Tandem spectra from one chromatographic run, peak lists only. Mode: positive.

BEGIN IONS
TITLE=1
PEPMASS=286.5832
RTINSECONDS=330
284.0829 16
283.0359 9
278.0799 8
275.0699 100
268.1888 8
267.0256 10
266.0695 94
262.9507 11
257.2661 11
257.0719 20
252.9187 10
248.0591 9
229.0833 69
229.0449 9
213.0469 8
212.0759 15
187.0382 12
185.0593 10
175.0401 19
174.0262 8
161.0371 8
135.0985 8
END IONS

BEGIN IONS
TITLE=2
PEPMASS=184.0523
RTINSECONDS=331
182.0501 51
180.0495 17
180.0197 12
179.0471 87
177.9799 11
173.0503 14
172.9662 13
170.2099 13
170.0406 100
162.0380 16
161.0373 73
159.9653 43
152.0285 39
148.0262 13
141.9568 19
134.9763 11
133.9798 11
131.9430 14
124.9755 12
124.0363 11
120.9809 13
113.9644 17
END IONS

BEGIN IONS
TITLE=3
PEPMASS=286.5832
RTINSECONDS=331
285.0432 15
283.3519 16
275.0717 91
273.0615 12
267.1281 16
266.0673 100
265.9101 14
258.9606 19
257.0722 25
256.0595 14
252.9854 13
247.9771 16
230.0784 20
229.0829 35
213.0569 21
205.0362 14
183.0830 14
175.0244 15
174.8988 17
158.0610 16
153.0644 12
144.0783 15
END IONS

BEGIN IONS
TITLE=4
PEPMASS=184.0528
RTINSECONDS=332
182.0519 52
181.7784 31
180.0191 16
179.0464 81
174.9755 16
171.0847 18
170.0425 100
162.0073 17
161.1610 14
161.1402 17
161.0354 83
159.9678 44
152.0631 24
152.0296 22
143.9586 15
142.9847 35
141.9617 29
135.0344 24
126.9544 17
119.9609 16
115.9810 33
113.9605 22
END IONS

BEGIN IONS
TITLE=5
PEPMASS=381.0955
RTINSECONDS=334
381.0967 100
379.2072 23
376.1606 3
371.0979 4
366.0792 6
360.1114 2
355.8938 3
348.1024 3
331.2109 3
326.0250 2
320.6613 3
287.1239 3
281.0731 3
279.1608 2
266.0750 3
265.1317 4
260.7507 2
229.0898 5
206.7744 2
200.9398 2
175.1301 2
148.0751 7
END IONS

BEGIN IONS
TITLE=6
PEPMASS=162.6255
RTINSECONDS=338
152.1492 12
150.1266 26
149.1106 61
148.1000 46
147.0902 81
143.1848 16
141.0972 96
141.0719 21
140.1003 18
135.0952 12
134.1000 18
132.0653 44
131.0599 100
127.0811 44
126.0753 22
122.0974 14
121.0891 19
120.0824 22
119.0614 40
96.1241 12
89.0319 17
END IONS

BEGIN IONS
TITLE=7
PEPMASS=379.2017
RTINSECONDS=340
379.2016 100
351.1647 3
350.1615 14
335.1385 2
321.3882 1
270.1722 1
269.1663 1
253.1366 1
241.1271 2
240.1247 12
239.1215 2
230.0801 7
226.1047 2
225.1023 9
224.0993 1
211.1199 2
211.0815 1
196.0772 1
176.1044 1
148.0746 4
121.0482 1
120.0430 8
END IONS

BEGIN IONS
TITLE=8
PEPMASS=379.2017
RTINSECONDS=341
379.2011 100
352.1757 1
351.1635 3
350.1618 10
349.1500 1
335.1413 2
270.1696 1
269.1659 1
268.1611 1
241.1311 3
240.1252 11
239.1162 3
231.0858 1
230.0818 8
226.1079 1
225.1030 11
224.1110 1
211.1243 1
148.0750 4
121.0455 1
120.0447 10
111.0416 1
END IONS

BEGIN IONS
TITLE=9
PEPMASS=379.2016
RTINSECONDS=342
379.2018 100
377.2397 1
351.1631 1
350.1652 10
331.1844 1
312.8630 1
307.1444 1
275.0630 1
270.1609 1
269.1615 2
241.1337 4
240.1239 10
239.1172 5
230.0812 5
225.1010 12
224.1114 1
223.1234 1
211.1295 2
148.0755 4
132.0426 2
121.0523 1
120.0446 8
END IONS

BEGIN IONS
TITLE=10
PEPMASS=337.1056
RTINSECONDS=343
337.1070 100
335.1980 6
317.1017 6
314.9306 8
310.8188 7
297.1449 6
294.9237 17
294.1758 8
291.1114 6
285.2322 7
266.0646 6
264.0579 7
262.0925 9
257.0448 9
239.9516 6
206.0784 8
203.2386 11
184.0705 6
182.0681 6
171.1178 6
144.0483 6
127.1094 10
END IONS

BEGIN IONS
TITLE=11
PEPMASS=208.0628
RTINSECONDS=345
208.0655 28
200.0481 22
199.0627 19
197.0522 9
194.0537 58
190.0910 7
185.0466 100
184.9674 9
176.0383 8
174.9858 13
162.0087 8
153.1259 19
147.0851 11
147.0211 10
145.0392 10
145.0146 9
143.9940 12
128.0175 8
120.0449 8
105.0383 8
95.0901 11
85.0636 7
END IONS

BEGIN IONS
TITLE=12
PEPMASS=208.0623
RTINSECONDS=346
208.0624 39
200.0470 27
194.0525 78
185.2032 8
185.0474 100
184.9676 9
179.0273 16
176.0445 29
170.0212 12
162.0055 14
158.0664 6
156.0251 6
154.0691 7
154.0249 6
140.0984 8
136.1818 8
133.0209 7
128.0193 5
126.0132 8
125.0981 7
123.1039 6
103.0264 6
END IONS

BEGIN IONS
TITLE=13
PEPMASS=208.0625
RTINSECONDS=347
208.0629 51
202.9870 15
200.0451 9
199.0661 23
197.0565 22
194.0503 100
189.1011 12
185.0467 100
184.9652 10
184.0883 8
176.0394 9
170.0240 20
156.0262 21
151.9799 10
149.0579 11
147.0218 8
146.0328 10
143.9960 8
125.9895 8
124.9960 8
123.0768 7
110.0593 9
END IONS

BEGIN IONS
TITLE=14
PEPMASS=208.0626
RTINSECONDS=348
208.0662 48
202.0468 17
200.0495 16
197.1384 25
197.0491 15
194.1584 12
194.0528 89
185.0483 100
181.0256 13
178.7882 20
177.0583 15
176.0414 35
156.0278 17
155.0847 20
155.0402 17
148.0308 15
146.9617 14
143.9961 24
125.9867 22
114.9700 22
85.0626 13
84.9600 28
END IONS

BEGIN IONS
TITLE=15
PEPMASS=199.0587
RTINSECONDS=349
197.0582 20
195.8712 9
194.0515 29
192.9760 9
185.0492 13
183.1263 9
181.0461 14
176.9742 14
176.0430 32
174.9710 100
174.9312 8
174.9067 9
170.9717 11
169.9991 7
161.0235 15
158.9659 16
156.9675 20
155.9870 10
145.0992 11
138.9498 11
125.0022 7
116.9769 9
END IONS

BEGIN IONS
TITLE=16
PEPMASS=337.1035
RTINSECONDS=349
337.1054 100
335.1772 6
317.9172 11
317.0657 7
316.1201 6
310.8757 5
308.9101 10
308.8480 6
299.0948 6
296.9247 9
296.8841 5
293.1658 5
290.8942 8
286.9285 7
279.8484 8
278.9077 7
276.1534 5
266.1994 5
243.8572 9
238.8835 6
225.0289 5
166.0482 5
END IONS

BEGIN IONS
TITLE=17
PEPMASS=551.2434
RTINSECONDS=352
551.2441 100
549.2325 10
547.0176 3
538.7253 3
527.0015 3
487.9106 3
477.2188 2
465.2017 3
451.1888 9
451.1589 7
449.1729 4
441.3978 3
439.1963 3
438.1895 4
437.1719 9
435.0285 3
413.1786 3
400.1677 3
374.1660 3
362.9051 2
358.6793 3
114.1027 2
END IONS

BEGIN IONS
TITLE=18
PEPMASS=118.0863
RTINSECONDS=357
118.0865 100
94.9966 13
END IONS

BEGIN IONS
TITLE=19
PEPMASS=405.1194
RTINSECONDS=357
405.1225 100
400.2032 9
390.0931 9
387.1944 12
375.0711 31
373.0963 8
361.1049 7
357.0553 10
347.0732 15
345.2361 6
344.2778 7
342.0790 7
340.3884 10
338.9168 6
322.8569 8
321.3756 6
314.8824 8
258.0504 7
255.0648 6
247.0022 5
221.0873 8
179.0729 7
END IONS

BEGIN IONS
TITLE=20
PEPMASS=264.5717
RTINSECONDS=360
262.9506 33
256.9701 30
253.0640 100
252.0465 34
246.9715 33
246.1219 35
242.0618 38
241.0613 43
235.0311 30
226.0354 48
221.0377 75
217.0443 37
216.9995 97
207.0286 42
201.9856 35
194.0163 48
190.0940 30
187.0145 68
184.0333 32
172.1932 35
170.9708 49
156.9880 32
END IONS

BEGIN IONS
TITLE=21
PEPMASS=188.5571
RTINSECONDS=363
186.0559 22
177.0986 14
177.0362 12
168.0453 17
167.9708 8
160.0462 11
157.0033 20
148.0871 17
147.9256 10
145.0683 12
144.0805 7
132.0562 13
132.0192 10
131.0502 100
123.0741 10
END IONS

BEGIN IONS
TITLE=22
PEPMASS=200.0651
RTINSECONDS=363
200.0652 20
191.0572 8
186.0560 35
182.0701 5
177.1618 5
177.0495 100
176.9788 15
176.0137 12
173.0584 5
169.9982 5
168.0445 48
159.0387 16
158.9881 5
158.0361 6
156.9725 5
156.0430 7
154.9635 5
146.0185 8
141.0773 7
127.0211 6
123.0791 7
120.9866 7
END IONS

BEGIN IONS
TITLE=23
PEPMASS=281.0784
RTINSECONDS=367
281.0771 100
279.1905 1
272.0629 1
270.2216 1
265.2491 1
263.0684 1
255.1244 1
220.9136 1
212.9052 1
199.0665 1
169.0609 1
153.0617 1
127.0418 1
115.0757 1
END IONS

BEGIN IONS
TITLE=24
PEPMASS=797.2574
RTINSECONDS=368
541.1738 2
540.1705 8
539.1682 34
537.1610 2
536.6614 5
536.1623 6
416.1169 4
333.0684 1
322.1039 3
300.0916 5
299.0882 27
296.0788 2
287.0755 1
283.0882 2
282.0812 13
281.0782 100
259.0937 1
END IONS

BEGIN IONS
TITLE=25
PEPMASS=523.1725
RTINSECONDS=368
521.6571 2
454.8221 2
417.1136 2
416.1180 5
410.1080 2
401.1215 2
305.0735 2
299.0851 3
296.0734 4
288.0820 2
287.0662 3
283.0734 2
282.0758 2
281.0761 25
273.0698 2
267.1010 4
266.0893 13
265.0836 100
261.1045 3
260.0990 3
259.0950 6
205.0503 2
END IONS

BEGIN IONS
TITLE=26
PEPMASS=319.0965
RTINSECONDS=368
316.0604 7
315.0555 8
305.0862 100
299.0932 9
297.0807 16
296.0782 89
287.0757 38
281.0804 72
278.1125 7
278.0680 10
260.0984 12
259.0943 50
252.8196 7
241.0866 10
237.0681 7
226.0605 8
218.0876 8
217.0487 8
198.0641 10
185.0430 8
176.0410 14
154.9696 7
END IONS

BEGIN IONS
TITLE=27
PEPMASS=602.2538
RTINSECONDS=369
602.2550 100
600.2431 5
578.7762 4
556.2424 4
546.9921 4
544.2152 7
543.2089 6
541.2311 4
531.7734 3
531.2369 11
530.2400 52
529.2307 4
528.2053 7
523.7590 3
464.1938 4
441.1737 4
428.1980 4
418.9753 4
362.0652 4
357.2182 3
355.1794 3
320.2158 3
END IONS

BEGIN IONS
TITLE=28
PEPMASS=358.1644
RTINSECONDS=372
358.1664 100
338.9077 2
335.1915 3
311.0733 2
277.1365 8
261.0443 3
249.1178 2
237.0622 4
229.0697 3
228.0650 3
219.0141 3
191.0410 4
189.0127 2
177.0125 2
167.0219 3
156.0361 10
152.0232 3
149.0141 3
147.0327 3
138.8253 2
95.0865 2
93.0680 3
END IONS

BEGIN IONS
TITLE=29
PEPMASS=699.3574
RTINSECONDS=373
699.3558 100
696.8554 1
696.3229 2
696.2864 1
658.2597 2
657.2570 3
631.2345 1
555.1776 1
538.3077 4
537.3050 11
497.1829 1
471.2086 1
422.1326 1
421.1410 1
365.1028 2
358.6668 4
358.4245 1
358.1693 5
354.2677 1
317.1786 1
277.1400 2
203.0491 1
END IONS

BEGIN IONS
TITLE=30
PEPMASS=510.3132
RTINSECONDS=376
510.3113 100
493.1740 3
489.4653 3
476.3158 2
466.2421 3
421.8239 2
413.1663 2
400.2669 8
399.2700 14
394.2854 2
385.2728 2
384.2456 7
380.2199 2
356.2162 4
355.1992 7
341.1810 5
340.1834 3
281.1439 2
281.0703 2
280.1292 11
267.0983 4
175.0378 2
END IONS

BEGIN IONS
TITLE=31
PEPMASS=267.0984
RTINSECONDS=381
267.0958 100
257.0404 8
255.0186 9
251.2150 24
248.1207 10
247.0910 6
246.0391 10
243.0388 6
241.9478 18
239.9386 8
232.0908 10
230.9319 20
230.0054 7
193.9539 11
187.0623 18
173.9355 10
156.9759 8
112.9181 11
107.0580 12
END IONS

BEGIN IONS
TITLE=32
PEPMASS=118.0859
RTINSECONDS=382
118.0881 100
113.9531 5
97.0279 6
96.9971 10
END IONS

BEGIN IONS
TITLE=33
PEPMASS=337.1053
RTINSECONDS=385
334.9158 55
334.0706 60
324.0328 72
323.0712 65
312.9275 100
310.0629 95
296.9200 60
296.1195 55
295.9937 70
292.0833 70
290.8967 85
284.8924 93
276.9068 68
267.8928 62
264.0719 75
219.1910 97
212.9402 75
203.0649 72
179.1390 65
167.0654 70
117.0874 57
105.0357 60
END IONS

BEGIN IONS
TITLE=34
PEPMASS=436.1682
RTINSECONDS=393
436.1679 100
414.1525 3
409.1630 5
399.8792 3
391.1417 3
387.8471 2
362.1512 15
361.1489 18
360.1303 6
359.1298 23
358.4189 3
358.1114 3
351.1219 3
347.1408 5
346.1413 5
345.1276 3
315.1281 2
314.8521 2
274.1107 3
269.1172 2
265.0816 3
257.0930 2
END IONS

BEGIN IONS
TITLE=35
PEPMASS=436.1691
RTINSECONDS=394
436.1696 100
410.0815 3
397.1445 5
396.8779 3
391.8962 3
391.8548 3
391.1409 7
380.0581 3
375.0791 3
362.1501 6
361.1474 4
360.1355 9
359.1277 13
347.1256 3
297.6738 3
282.0898 3
277.1026 3
270.1060 3
259.1197 3
249.9034 3
238.9155 3
158.1104 3
END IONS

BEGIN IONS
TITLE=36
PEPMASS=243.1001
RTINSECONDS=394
243.0988 54
230.9415 12
226.1567 9
225.0892 13
219.0157 9
218.9402 19
215.0801 11
201.0304 10
197.0565 9
189.0537 100
187.0042 10
185.0551 10
175.0848 8
174.0326 21
173.0608 16
159.1200 8
159.0410 11
141.0226 13
131.0500 33
128.0600 10
106.0430 12
105.0315 13
END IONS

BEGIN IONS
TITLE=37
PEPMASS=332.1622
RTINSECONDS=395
332.1638 100
319.0996 9
315.1313 11
311.9089 10
311.2064 6
300.0995 9
277.0337 7
270.1130 8
264.0900 16
239.0174 10
238.0399 7
229.0916 11
228.1031 11
228.0473 10
211.0231 6
207.0330 6
187.0305 6
175.0526 8
154.0162 11
150.9907 6
149.0617 18
102.0732 7
END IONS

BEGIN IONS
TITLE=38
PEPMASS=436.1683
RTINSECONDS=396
436.1688 100
423.1778 6
423.1489 10
417.3649 5
416.0667 6
415.3631 5
415.2705 5
405.9904 5
395.1714 5
391.1425 6
368.1187 5
361.1393 5
360.1240 9
359.1234 21
277.9253 5
249.1174 5
229.0841 6
228.2169 5
199.1103 4
162.0562 7
91.0548 5
85.0634 5
END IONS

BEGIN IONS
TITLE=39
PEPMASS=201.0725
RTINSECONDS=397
201.0750 50
194.9712 6
192.0655 12
187.0629 44
187.0085 6
186.0885 9
186.0558 5
185.0597 11
178.0574 100
176.9785 34
173.2146 9
171.0512 8
169.0685 10
165.1561 5
165.0849 14
158.0631 8
158.0248 8
140.9607 14
138.0307 8
128.9521 10
124.9483 6
99.9850 8
END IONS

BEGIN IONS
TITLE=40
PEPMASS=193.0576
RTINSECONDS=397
191.1700 6
191.0535 6
190.0659 21
189.7816 7
188.8133 8
187.0620 53
187.0422 19
181.0665 13
179.0357 13
178.2130 7
178.0582 100
178.0139 6
175.0449 6
171.9564 7
170.0447 7
169.0467 7
161.0418 6
160.0462 6
155.0833 6
152.0333 6
128.0629 5
124.0909 6
END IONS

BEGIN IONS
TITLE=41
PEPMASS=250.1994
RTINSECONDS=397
250.2025 16
245.1194 8
227.9944 5
216.9653 2
207.1038 5
205.1132 7
202.9032 7
198.9161 3
193.1332 3
187.0449 5
175.1209 4
166.0521 4
156.1390 17
147.1197 4
131.1621 25
130.1586 100
121.0471 3
120.0434 5
102.9775 3
100.0765 6
END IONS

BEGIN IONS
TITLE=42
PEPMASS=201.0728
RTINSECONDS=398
201.0714 38
198.0019 7
192.0671 22
191.1346 7
190.0672 18
189.0464 8
187.0631 82
186.0546 7
181.0635 10
178.0573 100
176.9810 14
176.9515 7
173.0604 11
172.0534 7
169.2063 8
169.0498 12
160.0463 15
150.9709 11
149.0380 7
139.9689 7
129.0669 10
117.0692 7
END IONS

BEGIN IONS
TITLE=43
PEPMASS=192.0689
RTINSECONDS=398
192.0676 7
190.0631 11
190.0378 7
189.9274 5
189.7769 5
189.0499 10
187.0621 68
187.0264 7
184.2064 5
183.0617 6
182.8203 5
181.0625 5
178.0576 100
171.0561 5
169.0521 23
165.8269 7
162.0410 6
160.0477 8
159.0461 5
157.0534 5
153.0365 5
150.0282 6
END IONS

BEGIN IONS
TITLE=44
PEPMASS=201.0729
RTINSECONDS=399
201.0749 48
194.9749 7
192.0722 24
190.0690 15
189.8121 6
188.0659 9
187.0653 55
186.0513 10
185.7999 7
181.9842 7
180.7838 9
178.0578 100
176.9780 19
169.0500 34
168.0486 6
160.0352 6
159.0586 6
155.9739 6
145.0659 12
140.0310 6
131.0321 6
127.0539 6
END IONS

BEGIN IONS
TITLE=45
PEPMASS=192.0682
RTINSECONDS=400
192.0669 10
190.0676 66
188.0669 8
187.9609 6
187.0623 44
181.2356 6
181.2144 7
178.2321 14
178.0589 100
178.0237 5
177.9944 9
172.0566 6
169.0489 13
168.8365 7
162.0421 6
160.0463 5
157.1720 6
149.0354 9
140.0282 6
137.0638 6
135.0403 6
132.0219 6
END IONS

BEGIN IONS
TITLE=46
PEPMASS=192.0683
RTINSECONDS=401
190.0689 20
189.9920 14
188.0568 13
187.0630 66
186.0967 8
178.0589 100
177.9900 12
176.0449 9
175.0040 11
171.0155 8
169.0195 13
168.9982 13
160.0488 22
156.0956 14
150.1015 14
149.0345 14
143.9722 7
141.0685 14
139.0010 10
129.0206 15
105.9882 26
86.9638 7
END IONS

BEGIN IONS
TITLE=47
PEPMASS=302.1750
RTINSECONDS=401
302.1793 82
300.2794 8
298.0863 9
291.1066 32
284.1615 9
257.1521 19
246.1112 13
232.0963 8
229.0916 8
226.9803 7
221.1086 10
220.0952 33
201.0930 12
192.0658 13
184.9429 9
179.0546 13
178.0504 100
178.0188 9
159.0810 9
135.0443 29
133.0308 11
121.0283 9
END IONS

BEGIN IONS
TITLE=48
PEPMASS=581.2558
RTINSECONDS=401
581.2601 100
579.2591 6
522.4774 2
507.2332 2
495.5415 2
443.4211 2
442.7683 2
428.0518 3
414.2747 2
396.1800 2
395.1704 4
355.1338 6
339.1110 2
338.1101 2
337.1080 12
324.1544 2
304.9030 2
300.1198 2
273.8663 2
227.1275 3
191.0739 2
167.0372 2
END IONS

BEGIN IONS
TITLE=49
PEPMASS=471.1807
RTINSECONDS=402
471.1796 100
406.4706 6
404.1353 8
363.0886 11
349.0713 11
298.1473 7
297.1476 23
283.1351 25
269.1232 17
255.1009 24
245.1209 11
245.0724 6
241.0864 20
235.1129 7
215.0701 15
214.9230 6
203.0702 48
194.1125 7
190.0540 7
189.0553 87
175.0384 57
131.0485 11
END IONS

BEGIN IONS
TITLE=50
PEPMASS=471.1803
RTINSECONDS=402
471.1815 100
349.0656 15
298.1458 5
297.1505 20
295.1322 6
283.1281 10
269.1193 16
255.1052 9
215.0705 10
213.0548 8
204.0712 7
203.0715 27
201.0517 5
199.0335 9
190.0626 8
189.0533 73
187.0329 5
177.0486 5
175.0392 21
173.0574 4
159.0471 4
131.0492 11
END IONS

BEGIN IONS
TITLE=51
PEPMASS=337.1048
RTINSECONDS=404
337.1048 58
335.1238 100
335.0665 3
310.0692 4
309.9350 3
302.9063 4
301.9075 4
297.8955 3
297.1330 3
297.1016 4
294.9171 5
290.9100 5
268.9541 3
252.9471 3
250.0606 3
233.0649 3
228.0434 6
219.0623 4
192.9906 3
189.0922 5
156.0188 3
84.9588 3
END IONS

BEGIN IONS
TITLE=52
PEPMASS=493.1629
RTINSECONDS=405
493.1639 100
464.0024 4
446.8604 4
441.5012 4
422.8524 4
416.1064 4
411.0716 5
405.1751 4
392.8209 7
369.1547 6
348.0657 5
321.1030 6
320.0987 4
313.1372 8
298.2274 4
271.1010 4
270.8737 4
266.0893 7
265.0859 17
259.0883 4
251.0683 14
232.1267 5
END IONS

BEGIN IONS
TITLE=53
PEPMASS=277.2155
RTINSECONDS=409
275.2851 20
257.9646 32
257.9212 21
256.0863 21
252.9567 31
240.9220 26
240.0977 34
234.9531 100
229.9873 25
229.9493 23
210.0709 27
207.0523 20
199.0849 28
198.9711 32
161.1351 41
156.0348 73
151.0748 23
135.1198 37
131.0063 30
123.1227 26
108.0940 30
95.0843 21
END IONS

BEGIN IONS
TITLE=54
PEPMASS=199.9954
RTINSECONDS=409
199.9966 100
195.0508 20
194.0448 6
186.0295 13
182.1004 11
176.1888 17
176.0093 11
175.9740 20
175.8805 17
167.0343 14
164.0756 10
158.9687 14
158.9454 12
158.0726 9
157.9991 22
151.9557 9
140.9607 11
135.9642 6
127.1083 13
126.0355 18
114.9695 10
106.9920 9
END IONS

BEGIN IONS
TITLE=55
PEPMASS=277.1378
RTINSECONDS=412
277.1383 100
273.0903 1
253.0091 1
251.0379 2
234.9468 1
217.0342 1
216.0784 1
191.0223 2
177.0092 2
170.9624 1
167.0250 3
157.0356 2
156.0348 15
149.0110 4
131.0009 4
128.0203 1
121.0994 2
118.0288 1
116.9866 2
109.0317 1
95.0868 1
79.0567 1
END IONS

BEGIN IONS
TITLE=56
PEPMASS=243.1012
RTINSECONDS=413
243.0993 100
228.8219 9
227.0696 9
215.0669 9
213.0523 13
209.0405 10
208.9275 13
202.0139 9
201.0883 10
201.0525 40
190.0589 11
189.0604 68
187.0355 15
184.0572 11
171.0732 13
165.0742 13
164.0649 15
159.0412 11
145.0663 12
135.0833 11
134.9330 9
128.0634 13
END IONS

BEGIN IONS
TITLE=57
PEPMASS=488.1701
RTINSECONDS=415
488.1725 81
482.8781 4
471.1792 9
470.1598 10
446.8552 9
430.8470 4
428.8549 4
396.8587 5
337.8163 5
298.0790 4
274.0728 8
273.0575 17
272.0551 100
272.0236 6
269.1147 6
265.0844 5
245.0645 13
244.0599 46
201.0405 15
191.0285 4
189.0532 8
95.0792 4
END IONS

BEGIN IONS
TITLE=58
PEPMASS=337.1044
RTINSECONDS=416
331.9181 44
330.9302 87
313.9066 49
311.3806 44
308.9833 56
308.9039 67
308.8716 44
306.8585 77
294.9249 51
290.9169 46
290.0479 46
278.1305 69
277.1847 49
277.1180 67
268.1164 41
266.1320 56
247.9606 100
220.0143 59
189.0570 46
159.0963 62
150.9792 90
84.0527 82
END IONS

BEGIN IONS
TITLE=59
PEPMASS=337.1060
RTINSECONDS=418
337.1066 100
335.2044 5
333.0624 7
329.1073 6
303.0391 6
302.9243 5
300.8650 6
294.9184 7
282.8907 5
279.8944 7
277.1772 5
272.0612 8
269.0758 6
258.2077 7
239.0834 5
230.9297 7
229.0543 8
206.9995 12
181.8252 5
146.9967 6
125.9348 6
99.9888 5
END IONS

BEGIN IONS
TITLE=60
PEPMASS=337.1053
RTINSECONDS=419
337.1049 100
333.2830 9
324.0943 5
317.1355 9
313.1583 9
312.9223 5
309.2228 10
306.9019 6
293.0792 5
291.8936 6
290.8961 5
281.0769 4
275.0794 5
273.9550 4
273.8786 13
266.1050 10
264.0700 7
251.9516 6
227.0232 7
177.1158 7
163.0737 5
123.0761 6
END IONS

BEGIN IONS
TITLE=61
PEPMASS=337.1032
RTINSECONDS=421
337.1061 100
335.2028 4
335.1272 43
335.0345 5
318.2182 5
308.9090 9
296.9042 4
292.9058 5
276.9186 4
251.9326 7
250.9384 5
249.1266 8
230.0045 6
200.9599 7
191.0494 7
149.1381 6
81.0681 5
END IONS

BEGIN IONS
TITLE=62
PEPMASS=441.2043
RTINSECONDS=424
441.2092 65
428.0341 12
391.0152 18
376.8729 12
345.1102 16
320.1065 18
319.0913 54
309.1464 37
309.0784 13
304.0711 30
239.9241 13
204.0759 16
203.0739 54
197.0939 15
190.0540 21
189.0527 100
180.1004 12
169.0624 30
165.0727 15
145.0690 28
131.0491 22
107.0839 17
END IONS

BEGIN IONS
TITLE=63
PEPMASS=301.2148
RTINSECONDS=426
301.2176 100
289.0990 7
279.1233 7
278.9352 7
276.9383 11
270.9180 7
270.1165 19
270.0900 7
266.9590 6
246.9913 8
241.1986 9
230.9345 10
193.1183 14
175.0379 10
174.9550 6
173.1311 11
171.1151 13
154.9441 6
147.1174 19
121.1042 6
115.9921 6
109.0944 11
END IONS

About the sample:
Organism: Citrus sinensis
Instrument: maXis 4G
Preparation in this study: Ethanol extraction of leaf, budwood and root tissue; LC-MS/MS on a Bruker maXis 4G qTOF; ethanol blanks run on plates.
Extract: ethanol
Setting: orchard grove
Strain: Parson Brown scion
Material: Leaf
Disease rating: 3.5
Genotype: rootstock Sour Orange
Health: Sick
Data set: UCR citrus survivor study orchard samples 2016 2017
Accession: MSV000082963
